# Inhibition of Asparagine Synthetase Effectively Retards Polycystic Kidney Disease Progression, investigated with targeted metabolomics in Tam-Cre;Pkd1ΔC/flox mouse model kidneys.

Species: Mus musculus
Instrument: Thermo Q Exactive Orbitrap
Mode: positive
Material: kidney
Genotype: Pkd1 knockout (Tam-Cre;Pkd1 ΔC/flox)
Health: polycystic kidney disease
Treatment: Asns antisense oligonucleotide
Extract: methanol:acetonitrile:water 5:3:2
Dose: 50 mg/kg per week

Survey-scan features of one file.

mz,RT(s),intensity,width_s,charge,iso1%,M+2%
137.988,52,2.1e5,10,-,-,-
248.149,52,1.9e5,1,-,-,-
159.028,52,1.8e5,2,-,-,-
158.118,52,1.8e5,2,-,-,-
202.119,52,1.6e5,1,-,-,-
349.118,52,1.6e5,1,-,-,-
335.977,52,1.6e5,1,-,-,-
360.025,52,1.4e5,2,-,-,-
210.061,52,1.4e5,2,-,-,-
305.128,52,1.3e5,1,-,-,-
245.077,52,1.3e5,1,-,-,-
204.134,52,1.2e5,1,-,-,-
222.112,52,1.1e5,14,-,-,-
290.135,52,1.0e5,1,-,-,-
289.980,52,9.7e4,2,-,-,-
342.575,52,9.3e4,2,-,-,-
205.029,52,9.2e4,1,-,-,-
267.134,52,8.5e4,1,-,-,-
359.017,52,8.1e4,3,-,-,-
129.018,52,8.0e4,2,-,-,-
157.013,52,8.0e4,3,-,-,-
405.041,52,7.9e4,1,-,-,-
271.140,52,7.3e4,1,-,-,-
275.009,52,7.0e4,2,-,-,-
229.155,52,7.0e4,2,-,-,-
136.076,52,6.7e4,2,-,-,-
362.086,52,6.1e4,1,-,-,-
320.091,52,6.1e4,1,-,-,-
139.963,52,5.7e4,16,-,-,-
437.973,52,5.7e4,1,-,-,-
217.003,52,5.4e4,6,-,-,-
269.088,53,3.5e5,2,1,15,-
261.058,53,2.9e5,4,1,9,-
360.529,53,1.8e5,2,1,35,-
147.044,53,1.2e5,2,-,-,-
284.099,53,1.0e5,2,1,30,-
208.064,53,7.8e4,2,-,-,-
190.071,53,6.6e4,2,-,-,-
146.165,53,6.5e4,2,-,-,-
205.064,53,1.0e5,2,-,-,-
83.536,53,7.5e4,9,-,-,-
630.071,53,6.6e4,9,-,-,-
212.053,53,5.3e4,2,-,-,-
99.014,53,2.6e5,2,-,-,-
291.070,53,1.1e5,2,-,-,-
173.977,53,6.7e4,13,-,-,-
110.522,54,1.3e5,4,-,-,-
90.009,54,1.0e5,5,-,-,-
204.087,54,9.2e4,13,-,-,-
264.054,54,5.9e4,5,-,-,-
190.988,54,3.0e5,12,-,-,-
126.972,54,2.0e5,12,-,-,-
142.966,54,1.4e5,13,-,-,-
170.982,54,1.4e5,13,-,-,-
249.054,54,8.2e4,10,-,-,-
213.980,55,1.1e5,9,-,-,-
441.188,55,8.4e4,56,-,-,-
86.097,56,5.7e5,9,1,4,-
405.009,56,1.8e5,14,-,-,-
214.004,56,1.4e5,15,-,-,-
99.014,56,2.7e5,2,-,-,-
90.008,56,1.2e5,1,-,-,-
168.013,56,8.5e4,8,-,-,-
244.998,56,7.6e4,8,-,-,-
158.961,56,1.3e6,4,-,-,-
176.038,57,7.8e4,9,-,-,-
110.522,57,1.1e5,2,-,-,-
99.014,58,2.5e5,1,-,-,-
90.009,59,1.3e5,4,-,-,-
292.202,59,5.1e5,2,1,17,-
147.044,59,4.2e5,2,1,11,-
146.165,59,2.5e5,2,-,-,-
146.605,59,2.5e5,2,-,-,-
99.014,59,2.9e5,1,-,-,-
110.522,60,1.1e5,3,-,-,-
99.014,60,2.8e5,3,-,-,-
110.542,61,6.2e4,37,-,-,-
258.977,61,6.1e4,6,-,-,-
314.091,62,2.0e5,2,2,19,-
110.020,62,1.3e6,11,-,-,-
162.058,62,2.1e5,8,-,-,-
464.081,62,6.5e4,4,-,-,-
173.078,62,8.9e4,9,-,-,-
110.522,62,1.4e5,2,-,-,-
612.128,62,6.8e4,3,-,-,-
194.118,62,5.9e4,5,-,-,-
184.060,62,5.6e4,8,-,-,-
218.139,63,4.6e5,4,1,9,-
262.165,63,1.0e5,3,-,-,-
153.066,64,1.1e5,10,-,-,-
153.998,64,5.5e4,11,-,-,-
322.107,64,2.9e5,9,-,-,-
177.055,64,1.7e5,3,-,-,-
161.610,64,7.7e4,3,-,-,-
146.165,64,6.1e4,3,-,-,-
128.904,64,6.0e4,58,-,-,-
232.980,64,1.5e5,7,-,-,-
116.962,65,6.4e4,62,-,-,-
90.009,65,1.5e5,7,-,-,-
289.049,66,9.0e4,8,-,-,-
99.014,66,3.9e5,4,-,-,-
110.020,66,1.5e6,6,-,-,-
110.522,66,1.5e5,6,-,-,-
91.006,66,1.8e5,48,-,-,-
100.011,67,6.6e5,33,-,-,-
131.904,68,6.9e4,58,-,-,-
154.967,70,7.1e4,67,-,-,-
165.983,70,5.7e4,42,-,-,-
111.020,70,1.4e6,28,-,-,-
110.522,70,1.3e5,5,-,-,-
112.520,71,5.9e4,6,-,-,-
120.024,71,5.9e4,43,-,-,-
130.905,72,5.2e4,59,-,-,-
176.013,72,1.2e5,47,-,-,-
104.542,73,5.6e4,54,-,-,-
90.009,73,1.4e5,26,-,-,-
82.537,75,5.8e5,59,-,-,-
99.014,75,3.3e5,4,-,-,-
101.509,75,1.2e5,58,-,-,-
101.012,76,7.7e4,14,-,-,-
162.998,76,6.1e4,36,-,-,-
112.520,76,5.9e4,6,-,-,-
99.014,77,3.3e5,3,-,-,-
276.897,77,5.5e4,42,-,-,-
99.056,78,7.7e4,56,-,-,-
79.018,79,2.3e5,50,-,-,-
99.044,80,7.1e4,57,-,-,-
73.532,80,1.0e5,45,-,-,-
208.944,80,5.3e4,35,-,-,-
161.970,81,8.1e4,56,-,-,-
88.023,81,5.5e4,2,-,-,-
87.081,81,2.6e5,47,-,-,-
81.521,81,4.1e5,55,-,-,-
99.014,81,3.4e5,2,-,-,-
143.040,81,9.6e4,44,-,-,-
96.961,81,7.0e4,41,-,-,-
112.520,81,5.3e4,3,-,-,-
158.003,82,5.0e5,48,-,-,-
148.977,82,4.5e5,46,-,-,-
70.013,82,1.5e5,49,-,-,-
130.008,82,9.0e4,48,-,-,-
141.959,83,8.7e5,70,-,-,-
99.014,83,3.3e5,4,-,-,-
131.082,83,7.3e4,45,-,-,-
148.019,83,6.7e4,50,-,-,-
87.004,83,2.3e5,53,-,-,-
91.028,83,6.8e4,36,-,-,-
200.972,84,2.3e5,58,-,-,-
299.062,84,5.5e4,55,-,-,-
120.081,84,2.2e5,16,-,-,-
219.080,84,5.6e4,12,-,-,-
100.112,84,5.5e4,63,-,-,-
90.526,84,1.1e6,42,-,-,-
110.522,85,1.2e5,10,-,-,-
104.107,85,7.1e4,2,-,-,-
130.967,85,4.4e5,46,-,-,-
113.528,86,1.0e5,58,-,-,-
261.891,86,5.8e4,35,-,-,-
99.014,86,3.4e5,2,-,-,-
125.986,86,1.2e5,61,-,-,-
159.962,86,1.1e5,42,-,-,-
259.402,86,7.0e4,36,-,-,-
83.038,86,6.8e4,39,-,-,-
252.886,86,6.0e4,29,-,-,-
112.520,87,6.5e4,5,-,-,-
111.020,87,1.4e6,16,-,-,-
182.985,87,9.6e5,37,-,-,-
100.510,87,8.1e5,62,-,-,-
110.522,87,1.3e5,4,-,-,-
143.959,87,6.8e4,57,-,-,-
99.014,89,3.4e5,2,-,-,-
223.064,89,1.0e5,53,-,-,-
174.977,89,6.4e4,41,-,-,-
297.082,89,1.8e5,53,-,-,-
99.014,90,2.9e5,2,-,-,-
255.375,90,1.4e5,33,-,-,-
254.949,90,1.1e5,39,-,-,-
101.096,91,1.4e5,53,-,-,-
110.522,91,1.1e5,2,-,-,-
112.520,91,5.6e4,3,-,-,-
99.014,91,3.1e5,2,-,-,-
266.884,91,1.9e5,48,-,-,-
265.886,91,5.4e4,21,-,-,-
100.040,92,8.3e4,71,-,-,-
182.985,93,1.0e6,5,-,-,-
110.522,93,1.2e5,3,-,-,-
171.993,94,7.0e5,48,1,5,-
90.009,95,1.2e5,11,-,-,-
182.985,96,8.7e5,7,-,-,-
78.999,96,5.9e4,42,-,-,-
104.107,96,5.7e4,3,-,-,-
99.014,96,2.7e5,2,-,-,-
163.940,96,5.7e4,29,-,-,-
110.522,97,1.1e5,3,-,-,-
83.086,97,5.3e4,22,-,-,-
292.376,97,2.9e5,47,-,-,-
236.939,97,2.2e5,43,-,-,-
108.518,97,1.3e5,60,-,-,-
101.012,99,5.4e4,18,-,-,-
156.966,99,2.9e5,44,-,-,-
